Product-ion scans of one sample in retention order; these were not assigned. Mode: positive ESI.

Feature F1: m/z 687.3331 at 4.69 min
intense [above 30% of base peak]: m/z 229.1534
moderate [5-30%]: m/z 167.0811 184.1069 185.0909 189.0863 212.1015 217.0819 230.1562 288.1183 309.1425 440.2430 516.2115 534.2200 535.2238
faint [below 5%]: m/z 120.0787 157.0957 171.0729 183.1489 195.0741 213.1083 312.1216 314.1495 332.1606 343.1939 401.1865 419.1917 619.2951 647.2971

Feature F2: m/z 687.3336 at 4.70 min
intense [above 30% of base peak]: m/z 229.1533
moderate [5-30%]: m/z 167.0813 185.0908 189.0856 212.1018 217.0811 230.1569 288.1165 309.1454 440.2466 516.2068 534.2198 535.2265 647.3030
faint [below 5%]: m/z 120.0797 157.0968 171.0757 183.1479 184.1073 195.0761 314.1454 343.1934 350.1336 401.1835 419.1920 423.2219 437.1671 605.2552

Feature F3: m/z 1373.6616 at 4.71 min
intense [above 30% of base peak]: m/z 229.1537 440.2474 934.4060 935.4019 1373.6499
moderate [5-30%]: m/z 212.1012 441.2513 516.2122 534.2088 553.3359 647.2988 755.3932 821.3262 906.3906 916.3837 917.3923 936.4124 1086.5415 1145.4825 1146.5023
faint [below 5%]: m/z 230.1577 535.2376 605.2594 619.2723 648.3146 822.3071 863.3655 1087.5563

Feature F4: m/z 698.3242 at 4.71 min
intense [above 30% of base peak]: m/z 217.0820 229.1515
moderate [5-30%]: m/z 167.0784 171.0769 183.1507 185.0925 189.0909 212.1001 218.0800 230.1545 288.1097 309.1382 309.1516 440.2477 441.2567 462.2245 516.2115 534.2251 554.7584
faint [below 5%]: m/z 314.1426 332.1552 343.1935 535.2408 555.2632 575.3480 590.2858 619.2726 647.2972

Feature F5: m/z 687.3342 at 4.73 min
intense [above 30% of base peak]: m/z 229.1526
moderate [5-30%]: m/z 167.0788 184.1033 185.0883 189.0845 212.1013 217.0799 230.1559 288.1141 309.1411 314.1445 440.2463 516.2064 534.2136 535.2350 647.2961
faint [below 5%]: m/z 120.0789 157.0952 171.0745 195.0736 207.1101 235.1053 332.1517 343.1984 419.1896 470.1978 619.3090 629.2766

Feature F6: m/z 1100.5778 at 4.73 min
intense [above 30% of base peak]: m/z 365.2184 594.3278 595.3242 838.4551 1100.5864
moderate [5-30%]: m/z 217.1325 230.1109 245.1327 252.1298 263.1331 337.2212 360.2025 366.2187 440.2276 440.2553 577.3012 609.3358 610.3511 839.4651 871.4805 872.4795
faint [below 5%]: m/z 231.1187 338.2203 399.2029 507.2507 596.3151 661.3176 840.4672

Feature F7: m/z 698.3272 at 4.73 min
intense [above 30% of base peak]: m/z 217.0789 229.1548
moderate [5-30%]: m/z 120.0730 157.0948 167.0842 171.0777 183.1499 185.0872 189.0870 211.1417 212.1028 213.1015 230.1543 288.1130 309.1399 314.1399 343.1976 423.2191 440.2503 462.2287 516.2115 534.2153 535.2107 554.7706 555.2680 647.2976
faint [below 5%]: m/z 129.0655 619.3168

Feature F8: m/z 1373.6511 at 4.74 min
intense [above 30% of base peak]: m/z 440.2506 934.3980 935.4072 1373.6536
moderate [5-30%]: m/z 212.1022 229.1560 230.1578 419.1882 441.2411 442.2630 516.2032 534.2209 535.2343 553.3281 583.2538 647.3051 803.3189 821.3201 906.4230 916.3903 936.4337 1086.5677 1087.5363 1145.4779 1145.5344 1146.5028 1147.5007 1355.6172

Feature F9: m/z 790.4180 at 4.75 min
intense [above 30% of base peak]: m/z 229.1551 383.2288 790.4185
moderate [5-30%]: m/z 120.0800 127.0867 155.0786 217.1293 230.1533 233.1239 245.1308 261.1245 262.1358 286.1266 286.1747 287.1721 337.2243 349.1287 384.2329 408.1908 505.2608 530.3059 562.2626 562.2811 627.3292 627.3775
faint [below 5%]: m/z 234.1333 385.2312 644.0034

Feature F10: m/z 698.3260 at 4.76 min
intense [above 30% of base peak]: m/z 229.1522
moderate [5-30%]: m/z 155.0820 167.0789 169.1364 183.1479 185.0912 189.0833 195.0671 201.1202 212.0996 217.0827 217.1280 230.1137 230.1550 235.1123 314.1336 326.1686 342.1684 440.2482 441.2637 499.2099 534.2039 535.2397 554.7671 602.2692 640.2169 648.3334 662.2119

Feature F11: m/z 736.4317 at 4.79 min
intense [above 30% of base peak]: m/z 213.1240 245.1306
moderate [5-30%]: m/z 200.1424 212.1028 214.1321 217.1359 229.1533 230.1193 243.1339 263.1418 308.2026 326.1971 360.1887 428.2117 440.2490 638.3475 638.3732 646.2206
faint [below 5%]: m/z 197.1299 201.1321 246.1331 264.1369 296.1890 340.1335 358.2219 427.0379 493.2579 616.8251

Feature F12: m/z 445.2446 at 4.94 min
intense [above 30% of base peak]: m/z 136.0724 217.1326 229.1528 235.1436 245.1229
moderate [5-30%]: m/z 119.0457 120.0789 127.0851 155.0786 183.1474 218.1342 230.1581 246.1323 252.1308 261.1172 263.1296 286.1725 371.2183 383.2235 384.2336 399.1895
faint [below 5%]: m/z 132.1019 137.0806 217.0918 302.1398 342.1602 360.1783 400.2003

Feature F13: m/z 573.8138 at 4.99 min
intense [above 30% of base peak]: m/z 171.1514 199.1087 217.1346 227.1008 245.1307 342.1828 344.1776 455.2699 474.7340 475.2332
moderate [5-30%]: m/z 118.0873 120.0813 167.1189 195.1152 199.1415 229.1176 326.1622 343.1884 345.1798 358.2145 426.2094 427.2638 456.2601 472.2956 475.7323 486.2683 555.3209 566.3041

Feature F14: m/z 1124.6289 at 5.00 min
intense [above 30% of base peak]: m/z 583.3226 781.4568 926.4933 927.4975 1124.6265
moderate [5-30%]: m/z 342.1793 344.1798 454.2290 455.2644 472.2376 584.3254 653.3997 682.3905 782.4614 928.5002
faint [below 5%]: m/z 199.1424 345.1844 456.2682 472.2882 473.2405 486.2712 555.3297 585.3263 654.4025 753.4604 783.4647 827.4278 829.4363

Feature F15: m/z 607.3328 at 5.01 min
intense [above 30% of base peak]: m/z 155.0794 230.1119
moderate [5-30%]: m/z 136.0758 167.0681 183.1499 185.1596 211.1440 213.1178 213.1583 217.1283 231.1197 233.1363 245.1261 252.1308 261.1273 284.1360 337.2208 342.1606 365.2155 367.2117 376.2087 380.1821 409.1935 478.2946 507.2260 581.3157 594.3088 601.3018

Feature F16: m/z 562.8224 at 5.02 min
intense [above 30% of base peak]: m/z 120.0799 171.1480 195.1115 199.1069 199.1430 217.1313 227.1011 229.1162 245.1266 342.1801 344.1765 358.2107 427.2699 455.2614 472.2893
moderate [5-30%]: m/z 126.0542 167.1162 183.1120 246.1309 247.1310 326.1688 343.1856 345.1829 428.2747 456.2684 473.2860 486.2682 555.3243

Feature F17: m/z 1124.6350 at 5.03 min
intense [above 30% of base peak]: m/z 583.3212 781.4612 926.5008 927.5036 1124.6367
moderate [5-30%]: m/z 342.1796 344.1804 455.2627 472.2375 584.3250 653.4031 782.4655 783.4642 928.5070
faint [below 5%]: m/z 199.1401 296.1930 454.2310 472.2852 473.2435 486.2664 555.3300 585.3218 654.3984 682.3939 753.4678 827.4295 909.4721 929.5154

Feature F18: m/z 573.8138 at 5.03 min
intense [above 30% of base peak]: m/z 171.1494 199.1069 217.1320 227.1016 245.1254 342.1769 344.1808 455.2614 472.2935 474.7400 475.2443
moderate [5-30%]: m/z 118.0842 120.0788 172.1536 195.1081 199.1426 229.1153 246.1287 326.1724 343.1898 425.2044 426.2195 426.7138 427.2772 456.2691 475.7446 555.3144 566.3043

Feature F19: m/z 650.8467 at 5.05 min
intense [above 30% of base peak]: m/z 201.1193 230.1113 300.1863
moderate [5-30%]: m/z 133.0632 136.0707 155.0804 173.1263 183.1461 213.0840 217.1289 231.1179 245.1227 252.1302 261.1122 301.1973 337.2171 338.2271 365.2182 366.2219 399.2048 463.2386 594.3094 594.3449 609.3476
faint [below 5%]: m/z 120.0834 230.0557 561.3204 581.3418

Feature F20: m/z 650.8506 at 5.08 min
intense [above 30% of base peak]: m/z 173.1274 201.1216 230.1118 337.2182
moderate [5-30%]: m/z 133.0594 155.0803 183.1489 202.1237 213.0854 217.1361 229.1567 231.1169 240.1633 244.1297 245.1262 263.1361 300.1855 365.2190 484.2943 594.3206 609.3237
faint [below 5%]: m/z 136.0759 174.1299 211.1455 227.0957 371.2051 463.2575 596.3493

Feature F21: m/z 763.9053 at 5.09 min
intense [above 30% of base peak]: m/z 244.1322 245.1328
moderate [5-30%]: m/z 147.0815 155.0766 183.1453 215.1431 217.1410 222.1034 226.1170 227.1136 230.1211 231.0988 282.1143 298.1874 300.1296 337.2072 337.2288 338.2324 340.1445 365.2089 366.2174 396.1984 436.2772 471.2448 567.2678 684.3168 734.3118 749.4301

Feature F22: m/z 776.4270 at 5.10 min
intense [above 30% of base peak]: m/z 245.1119 583.3134
moderate [5-30%]: m/z 169.1304 197.1303 229.1494 230.1157 244.1205 244.1423 246.1202 296.1965 298.1736 331.1644 342.1772 355.1557 365.2099 430.2051 455.2501 456.2744 472.2781 584.3285 585.3444 626.3644 681.3930 707.3906 725.4116 725.4404 726.4117 774.4201

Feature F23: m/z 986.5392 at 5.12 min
intense [above 30% of base peak]: m/z 365.2128 480.2770 724.4040 986.5422
moderate [5-30%]: m/z 155.0800 183.1517 215.1447 217.1355 229.1594 230.1134 302.1344 328.1725 331.1602 337.2222 338.2196 360.1960 383.2243 481.2888 581.3416 609.3301 725.4242 726.4020 764.7900 871.4111 871.4775 872.4810 887.4865 888.4399

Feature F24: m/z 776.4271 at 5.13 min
intense [above 30% of base peak]: m/z 245.1146
moderate [5-30%]: m/z 101.0664 148.0596 169.1324 197.1341 198.1273 230.1152 246.1168 296.1987 331.1670 342.1815 355.1633 356.1721 395.2632 397.2367 455.2675 472.2737 472.3034 527.2815 555.3347 583.3257 584.3271 626.3658 627.3486 707.3875 707.4366 725.4282 726.4269

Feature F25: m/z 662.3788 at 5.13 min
intense [above 30% of base peak]: m/z 245.1142
moderate [5-30%]: m/z 169.1333 181.0973 197.1248 211.1496 227.1088 243.1319 244.1336 246.1152 297.1933 298.1882 342.1902 345.7199 359.2096 395.2851 397.2522 398.2475 455.2541 456.2917 472.2857 496.2570 496.3155 497.3070 555.3287 583.2805 583.3209 583.3567 593.3839

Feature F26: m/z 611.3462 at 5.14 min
intense [above 30% of base peak]: m/z 245.1139
moderate [5-30%]: m/z 116.0742 120.0777 169.1339 181.0939 195.1144 197.1303 217.1310 242.1526 246.1140 294.1851 296.1971 342.1835 356.1590 358.2063 395.2675 427.2935 455.2487 455.2749 472.2997 492.2942 492.3270 555.3159 583.3214 584.3063
faint [below 5%]: m/z 148.0577 229.1515 427.2621

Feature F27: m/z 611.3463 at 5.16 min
intense [above 30% of base peak]: m/z 197.1266 245.1133
moderate [5-30%]: m/z 86.0976 120.0790 169.1331 209.0918 212.1061 217.1338 242.1450 246.1175 295.1844 296.1925 297.2013 314.1870 342.1856 343.1850 358.2157 367.2676 393.2519 427.2864 428.2790 455.2645 456.2653 486.2694 492.3111 583.3062 583.3394 584.3249

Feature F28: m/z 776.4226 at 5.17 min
intense [above 30% of base peak]: m/z 230.1083 245.1144 583.3232
moderate [5-30%]: m/z 169.1344 215.1351 226.1204 231.1209 244.1224 296.1971 297.2049 298.1748 331.1592 342.1839 347.1628 355.1572 395.2481 398.2406 428.2136 429.2107 455.2709 456.2675 478.3064 584.3613 585.3084 608.3409 666.2582 725.4015 726.4567

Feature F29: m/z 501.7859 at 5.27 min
intense [above 30% of base peak]: m/z 185.1619 229.1546
moderate [5-30%]: m/z 115.0883 120.0827 127.0888 136.0747 155.0844 212.0990 213.1671 214.1614 217.1329 218.1396 230.1640 230.1827 245.1364 261.1228 286.1725 310.2093 345.1507 349.0851 360.1715 383.2304 388.2114 389.2207 399.1656 399.2018 414.6771 476.1792

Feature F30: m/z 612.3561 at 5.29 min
intense [above 30% of base peak]: m/z 171.1503 199.1054 199.1431 227.1014 229.1172 245.1296 342.1798 344.1773 455.2698 583.3200
moderate [5-30%]: m/z 120.0799 169.1316 172.1469 197.1286 200.1449 214.1512 217.1325 298.2120 326.1706 343.1834 345.1801 427.2776 456.2771 472.2359 472.2994 486.2765 555.3080 584.3168

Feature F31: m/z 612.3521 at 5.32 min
intense [above 30% of base peak]: m/z 171.1491 199.1072 199.1435 227.1016 342.1808 344.1826 583.3258
moderate [5-30%]: m/z 110.0697 120.0789 169.1348 170.1424 172.1480 181.1189 185.1640 197.1355 209.0944 217.1299 229.1167 245.1259 308.1938 343.1790 345.1817 358.2135 395.2652 455.2614 472.2927 487.2776 584.3322

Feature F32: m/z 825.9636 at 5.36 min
intense [above 30% of base peak]: m/z 199.1031 227.1054 344.1875 583.3281 626.3361 725.4125
moderate [5-30%]: m/z 169.1291 197.1102 229.1192 230.1126 245.1306 296.1943 298.1721 313.1448 331.1604 342.1811 345.1431 345.1851 428.2353 454.2307 455.2785 584.3254 626.3869 683.3729 707.4308 708.3923 708.4364 726.4231

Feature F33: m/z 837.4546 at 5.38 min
intense [above 30% of base peak]: m/z 227.1018 230.1136 296.2046 344.1804
moderate [5-30%]: m/z 120.0782 169.1367 197.1314 199.1104 229.1146 245.1380 280.1582 298.1663 331.1611 342.1748 345.1810 395.2648 472.2223 496.2974 509.2812 583.3273 584.3236 624.3440 707.4152 708.3993 725.4073 726.3669 726.4293 727.4221

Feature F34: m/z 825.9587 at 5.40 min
intense [above 30% of base peak]: m/z 227.1010 344.1833 583.3216 725.4112
moderate [5-30%]: m/z 197.1265 199.1055 229.1213 230.1112 242.1516 244.1285 245.1064 296.2003 331.1567 342.1761 345.1750 395.2620 397.2370 427.2631 454.2247 455.2625 486.2764 496.3178 529.3008 584.3257 608.3281 626.3383 707.4085 726.4344

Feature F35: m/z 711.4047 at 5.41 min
intense [above 30% of base peak]: m/z 199.1036 227.1039 229.1172 344.1819
moderate [5-30%]: m/z 169.1372 197.1292 209.0826 245.1222 247.1236 296.1916 298.1831 342.1875 345.1866 346.2102 369.2560 397.2524 427.2628 455.2654 468.3342 472.2991 478.3125 496.3133 496.3667 555.3405 556.3095 583.3119 584.3304 622.0488

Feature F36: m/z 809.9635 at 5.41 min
intense [above 30% of base peak]: m/z 263.1417 360.1852 361.1954
moderate [5-30%]: m/z 136.0607 200.1355 201.1458 242.1555 244.1377 278.1508 286.1533 308.1858 326.2232 342.1898 362.1850 383.1964 383.2328 410.2462 495.2726 604.3367 626.3663 638.3563 643.9982 679.1677 682.3585 691.3349 736.9069 794.9886 806.4647

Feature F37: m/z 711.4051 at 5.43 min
intense [above 30% of base peak]: m/z 199.1081 227.1028 298.1664 344.1828 397.2496 496.3166 583.3317
moderate [5-30%]: m/z 86.0933 101.0702 120.0781 183.1087 200.1110 229.1214 230.1153 245.1293 247.1296 299.1748 342.1835 345.1842 395.2617 398.2477 455.2678 468.3173 478.3167 486.2721 497.3011 584.3385 622.0298

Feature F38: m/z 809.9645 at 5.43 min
intense [above 30% of base peak]: m/z 360.1900
moderate [5-30%]: m/z 102.0620 165.1413 170.1354 197.1395 200.1358 245.1196 263.1425 264.1383 280.1471 308.2056 342.1656 344.1812 360.1253 361.1914 395.2721 444.2384 459.1660 459.2623 479.1627 638.3389 674.3961 735.7663 751.4254 754.9606
faint [below 5%]: m/z 167.1106 330.2052 772.7747

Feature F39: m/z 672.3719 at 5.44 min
intense [above 30% of base peak]: m/z 169.1317 197.1273 296.1956 344.1839
moderate [5-30%]: m/z 173.1243 194.0620 199.1114 217.1355 227.1036 228.1083 229.1152 245.1246 297.1979 298.2010 326.1688 337.2081 342.1833 345.1872 367.2640 393.2395 395.2610 396.2660 474.7339 486.2698 492.3117 583.3170 584.3401 638.3764

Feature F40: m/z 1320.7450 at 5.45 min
intense [above 30% of base peak]: m/z 926.4960 927.4855 1320.7622
moderate [5-30%]: m/z 276.1499 296.1914 344.1678 345.1834 395.2677 456.2559 492.3133 493.3131 540.7394 555.3298 583.3364 584.3549 698.3327 736.4284 737.4600 849.5413 850.5280 928.4994 977.5630 977.6054 978.5613 978.6149 1025.5718 1066.4807 1083.7776

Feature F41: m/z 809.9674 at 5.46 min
intense [above 30% of base peak]: m/z 263.1361 360.1880
moderate [5-30%]: m/z 167.1204 200.1342 230.1023 231.1680 238.0824 264.1434 282.2231 296.0971 344.1873 360.1379 361.1959 365.1085 388.4558 459.2551 468.3180 494.3019 536.3279 543.9296 575.2286 638.2851 639.3663 644.0099 644.0396 645.0240 663.8516 732.3512

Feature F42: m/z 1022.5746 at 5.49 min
intense [above 30% of base peak]: m/z 360.1905
moderate [5-30%]: m/z 169.1299 204.0823 226.1160 226.1343 256.0518 263.1381 361.1966 361.3403 422.2434 440.2480 459.2585 635.3409 638.3406 653.3619 654.3597 751.4583 1020.4814
faint [below 5%]: m/z 162.0566 296.1754 340.1533 360.1087 442.2233 780.6956 830.2997 836.3347 879.8532 981.9440

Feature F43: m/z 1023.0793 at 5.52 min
intense [above 30% of base peak]: m/z 360.1899
moderate [5-30%]: m/z 96.9186 197.1257 198.1269 263.1358 264.1370 361.1913 403.2342 453.2358 459.2513 522.2714 558.4069 625.3582 635.2925 635.3724 637.3586 653.3726 654.3858 655.3563 694.4291 728.2560 760.4286 1019.4915
faint [below 5%]: m/z 385.6939 569.1764 745.4194 786.4649 821.8749

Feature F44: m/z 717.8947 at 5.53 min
intense [above 30% of base peak]: m/z 245.1135 381.2156 409.2130 508.2643 583.3223
moderate [5-30%]: m/z 169.1307 195.1140 217.1376 229.1551 242.1455 246.1144 266.1261 268.1955 296.1999 310.1458 342.1848 382.2179 427.2703 441.2382 455.2712 456.2641 480.2612 509.2777 555.3261 584.3287 585.3403 607.3389 654.3990

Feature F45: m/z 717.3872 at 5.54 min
intense [above 30% of base peak]: m/z 169.1300 245.1104 310.1319 381.2099 409.2027 508.2740 583.3300 584.3368
moderate [5-30%]: m/z 197.1299 209.0916 246.1179 268.1984 292.1220 311.1411 342.1757 356.1496 358.2039 410.2081 427.2697 455.2689 456.2661 472.2841 480.2661 486.2616 509.2825 555.3171 556.3188 682.3861

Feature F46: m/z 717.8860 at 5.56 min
intense [above 30% of base peak]: m/z 245.1147 342.1830 409.2036 583.3113
moderate [5-30%]: m/z 169.1331 195.1187 197.1345 247.1206 268.2014 292.1330 296.2069 310.1382 326.2006 381.2187 410.1992 455.2765 456.3059 472.3078 480.2697 486.2478 486.2871 487.2756 508.2555 508.2945 509.2856 555.3353 584.3351 607.3410

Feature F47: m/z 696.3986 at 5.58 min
intense [above 30% of base peak]: m/z 200.1386 245.1113 342.1835 583.3205
moderate [5-30%]: m/z 215.1359 217.1258 246.1027 296.1952 308.2013 342.2419 356.1443 358.2053 391.2309 408.2683 427.2869 455.2713 456.2635 467.7605 472.2942 486.2820 520.2674 537.3074 555.3088 584.3086 622.0291 638.3211 638.3525 639.3635

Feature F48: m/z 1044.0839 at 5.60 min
intense [above 30% of base peak]: m/z 245.1114 827.4372
moderate [5-30%]: m/z 246.1169 342.1814 355.1590 373.1725 455.2729 486.2547 583.3220 584.3190 828.4344 829.4364 933.5183 1032.6173 1033.6188
faint [below 5%]: m/z 200.1378 227.1017 245.0763 314.1784 356.1455 409.2384 427.2822 472.2740 472.3068 555.3369 638.3287 866.4736 934.5258

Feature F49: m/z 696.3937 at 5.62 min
intense [above 30% of base peak]: m/z 120.0798 200.1391 245.1136 342.1758 583.2899
moderate [5-30%]: m/z 101.0692 169.1349 183.1495 195.1141 197.1245 209.0870 211.1447 217.1277 228.1376 246.1155 308.1980 314.1780 355.1735 358.2018 409.2601 427.2569 427.2780 455.2193 455.2604 472.2776 583.3742 584.3143 638.3600

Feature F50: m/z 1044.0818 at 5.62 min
intense [above 30% of base peak]: m/z 245.1124 827.4401
moderate [5-30%]: m/z 246.1196 308.2066 342.1866 355.1575 373.1609 455.2838 583.3303 584.3385 682.3998 828.4310 829.4241 865.4907 1032.6173
faint [below 5%]: m/z 195.1116 200.1357 247.1239 374.1834 427.2749 458.2873 472.3010 638.3588 682.3303 866.4706 926.5275 927.5019 1033.6176

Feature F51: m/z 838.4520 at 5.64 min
intense [above 30% of base peak]: m/z 245.1114 583.3168
moderate [5-30%]: m/z 212.1028 246.1129 296.2002 340.1515 342.1823 355.1581 409.2415 425.2414 453.2405 455.2592 456.2558 472.2889 486.2505 537.3027 545.7999 555.2987 555.3256 584.3064 620.3518 635.3384 638.3426 653.3586 654.3536 793.4282 821.4249 827.4360

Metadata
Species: Staphylococcus aureus
Acquired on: impact
Sample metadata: strain: D712; medium: RPMI + 10% LB; method: positive polarity, MS2; time: 3.00 h
Data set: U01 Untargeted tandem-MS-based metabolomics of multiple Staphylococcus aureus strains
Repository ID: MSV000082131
